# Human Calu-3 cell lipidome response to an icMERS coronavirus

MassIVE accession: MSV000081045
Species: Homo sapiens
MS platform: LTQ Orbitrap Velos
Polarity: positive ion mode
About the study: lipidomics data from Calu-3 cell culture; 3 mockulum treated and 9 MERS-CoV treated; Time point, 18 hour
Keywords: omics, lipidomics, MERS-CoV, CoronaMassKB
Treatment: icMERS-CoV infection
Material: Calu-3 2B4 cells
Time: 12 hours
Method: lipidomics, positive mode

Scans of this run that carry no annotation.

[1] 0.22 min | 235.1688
57.080 35
84.875 52
94.998 40
101.912 50
107.063 60
111.044 28
132.133 69
146.063 75
157.130 97
162.968 83
165.082 40
169.048 27
175.105 75
176.064 152
177.215 237
179.163 141
189.088 65
190.035 46
192.824 43
198.943 86
203.044 29
207.105 73
207.812 38
217.206 999
218.128 58
218.776 57

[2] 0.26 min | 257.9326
113.100 140
169.092 282
188.919 120
203.035 128
208.801 110
216.172 202
217.840 268
221.897 209
222.807 127
223.801 144
224.759 117
227.825 105
233.026 109
235.163 105
240.216 344
241.121 999
250.139 106
254.966 107
256.116 122

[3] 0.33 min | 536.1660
102.897 53
147.066 127
149.045 407
195.952 62
281.051 999
299.061 551
301.026 58
326.964 77
340.902 65
341.017 107
342.016 53
344.973 116
359.020 62
415.037 494
530.207 73

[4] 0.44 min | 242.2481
60.069 117
66.027 99
73.947 98
92.043 97
126.127 449
126.989 449
128.871 91
135.120 171
162.909 191
187.218 168
199.100 466
200.954 523
201.952 115
207.183 875
215.229 453
216.063 171
218.991 458
225.267 999

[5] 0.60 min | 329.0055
72.030 21
101.029 35
122.093 23
174.944 160
176.845 26
180.964 42
197.095 85
241.300 26
250.922 425
252.926 999
255.156 66
267.117 25
269.145 91
284.209 37
287.187 30

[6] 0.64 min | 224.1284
100.040 7
121.064 11
149.003 8
165.055 97
166.957 112
184.889 142
224.128 999

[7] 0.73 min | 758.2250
264.998 75
267.279 90
281.091 824
284.872 46
295.031 44
298.861 380
341.090 142
355.064 247
369.203 36
429.207 734
503.202 999
615.578 66
660.171 52
739.719 132
741.448 113

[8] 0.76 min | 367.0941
113.106 41
145.078 40
155.146 96
159.087 58
163.127 63
164.912 98
167.152 27
175.179 42
177.155 99
185.016 56
213.764 55
227.029 40
259.186 41
267.247 63
268.811 34
271.996 54
285.252 110
295.972 70
302.197 83
303.689 25
306.987 31
309.106 999
309.897 32
322.977 97
331.233 170
340.166 185
341.980 26
349.194 353
349.901 25

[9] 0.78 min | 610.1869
107.019 60
110.935 60
143.008 56
221.085 267
281.051 116
285.008 137
299.060 135
311.832 61
355.070 999
355.945 56
383.823 62
411.724 63
415.038 96
485.817 55
556.540 56
558.590 60
571.955 80
578.478 63

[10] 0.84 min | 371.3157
111.017 66
129.057 198
147.087 195
161.126 52
164.985 49
184.862 28
197.059 48
209.038 109
214.245 43
241.237 342
258.189 92
259.252 999
268.317 127
276.270 59
283.230 53
285.038 24
297.270 53
298.912 23
311.199 101
312.249 53
313.120 22
329.266 105
330.130 93
336.379 30
352.714 98
353.382 59
354.243 124
355.234 570
356.686 56
362.363 26

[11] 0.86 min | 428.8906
183.037 20
186.187 36
201.067 41
209.069 62
267.157 25
269.103 138
270.187 225
298.200 51
319.021 999
319.873 31
341.046 794
359.110 107
362.111 49
366.141 61
369.443 21
370.956 42
383.134 61
387.776 44
411.264 136

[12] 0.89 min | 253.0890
69.032 38
95.120 31
109.025 78
111.121 91
113.103 100
125.053 27
133.917 48
139.143 57
152.984 69
157.039 29
161.125 44
168.912 46
175.193 74
177.110 114
179.159 70
195.050 70
210.184 132
211.111 52
217.166 136
225.237 59
235.206 999
236.260 113
240.125 202

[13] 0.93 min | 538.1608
181.071 28
281.129 155
283.113 160
296.985 46
298.686 42
300.050 43
378.782 27
416.994 21
441.916 28
493.182 51
494.164 27
494.893 58
505.183 330
506.285 25
507.506 54
520.435 142
521.234 999

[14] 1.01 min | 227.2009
81.084 107
98.882 45
102.081 64
109.119 37
111.108 41
134.855 87
155.125 167
163.127 67
167.089 47
168.980 172
181.095 35
186.994 135
191.137 210
192.195 169
195.021 94
200.867 51
201.867 66
209.093 999
210.163 353

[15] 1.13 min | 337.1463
169.092 38
174.905 50
181.220 77
237.243 165
253.012 31
278.975 153
292.748 161
293.999 75
309.322 61
319.172 999
319.881 88

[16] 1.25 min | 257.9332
128.103 259
130.031 267
158.146 254
170.146 205
217.786 645
240.174 361
241.070 999

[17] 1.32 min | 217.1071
67.049 65
83.094 26
87.024 20
89.078 85
129.142 91
131.948 43
155.037 558
157.008 49
158.022 30
163.062 91
173.075 764
175.182 40
176.038 48
180.222 77
199.064 999

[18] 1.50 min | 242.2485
149.090 79
183.123 346
184.068 125
197.920 406
200.819 120
201.990 44
206.153 190
213.131 71
214.086 197
224.187 233
225.178 999

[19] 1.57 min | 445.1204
223.109 22
325.080 22
329.923 22
341.099 29
356.929 26
359.098 31
362.957 31
365.015 44
382.836 23
385.024 21
399.282 22
400.886 26
402.084 32
426.958 213
428.334 155
429.126 999
436.933 50

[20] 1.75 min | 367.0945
116.968 61
123.129 78
125.043 43
127.108 80
226.954 126
233.084 36
265.097 114
281.054 37
290.226 108
291.259 247
293.346 85
294.145 76
304.374 165
307.223 251
307.969 59
309.132 999
323.873 103
324.976 71
331.380 225
339.296 59
340.213 827
341.784 90
348.948 191
351.138 127

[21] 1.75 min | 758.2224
281.029 841
299.035 115
341.029 89
355.210 146
415.302 89
429.310 278
503.237 999
504.579 51
610.991 50
647.976 158
673.271 48
698.818 84
714.023 115
722.774 77
740.665 152
741.270 70

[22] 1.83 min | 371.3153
111.071 95
123.119 25
129.000 152
133.086 20
146.994 167
191.114 25
213.259 30
241.096 301
259.234 513
286.119 95
287.058 21
289.909 99
297.172 60
308.971 32
311.360 111
313.897 45
328.011 29
329.088 20
349.747 40
353.438 191
355.028 999
356.289 22
359.028 42
362.144 47

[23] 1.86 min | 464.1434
155.150 34
199.031 21
236.971 39
289.110 70
306.712 34
334.181 52
343.087 75
366.022 41
379.045 41
401.054 24
404.092 133
420.084 49
437.981 50
446.134 226
447.153 999
448.154 38
455.896 182
457.235 39

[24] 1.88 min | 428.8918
99.034 38
123.034 37
148.122 54
185.194 47
209.007 155
255.208 63
269.317 245
289.309 51
310.269 45
319.030 999
325.261 72
326.720 39
330.279 22
340.295 71
341.141 843
341.990 30
344.245 47
346.925 29
353.252 26
359.167 166
369.098 65
371.010 27
383.246 48
385.034 43
411.205 187
412.484 54

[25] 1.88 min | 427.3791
101.122 21
110.964 103
122.959 24
129.028 204
141.156 27
147.172 54
185.183 237
203.162 166
251.275 23
269.279 999
270.308 26
286.272 20
287.249 218
296.988 24
307.271 27
313.197 35
315.342 375
328.911 131
351.031 66
353.115 24
364.959 22
367.139 32
369.288 38
399.740 27
401.076 24
409.209 208
411.215 29

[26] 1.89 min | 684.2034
221.018 56
285.149 36
310.276 48
325.195 41
341.112 38
355.094 183
360.059 32
371.181 114
429.115 999
445.169 59
469.224 24
488.706 23
494.490 63
563.148 128
599.329 36
624.198 31
640.218 40
665.827 62
667.385 63

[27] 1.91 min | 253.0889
71.102 61
81.031 29
95.128 82
98.967 83
109.135 28
116.951 23
123.010 47
141.108 41
151.198 66
157.178 41
161.100 158
165.036 60
175.083 75
183.168 28
195.127 132
197.101 180
207.196 33
209.979 107
221.010 133
225.202 86
235.248 999
236.270 98

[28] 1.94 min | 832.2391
250.994 50
280.986 226
283.129 63
301.681 120
341.100 213
355.119 999
427.276 126
429.290 111
576.867 124
593.270 132
633.629 109
694.872 46
707.002 38
731.502 126
745.666 732

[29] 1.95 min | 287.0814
128.954 253
164.833 65
177.068 999
184.889 102
200.072 69
224.965 107
242.868 65
243.068 89
287.081 816

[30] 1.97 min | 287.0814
127.007 177
129.022 318
149.097 204
175.014 120
177.138 999
187.150 61
189.067 341
199.140 134
225.175 126
226.287 66
227.223 322
230.264 286
243.173 770
243.958 647
244.984 447
251.131 304
261.008 113
271.258 221
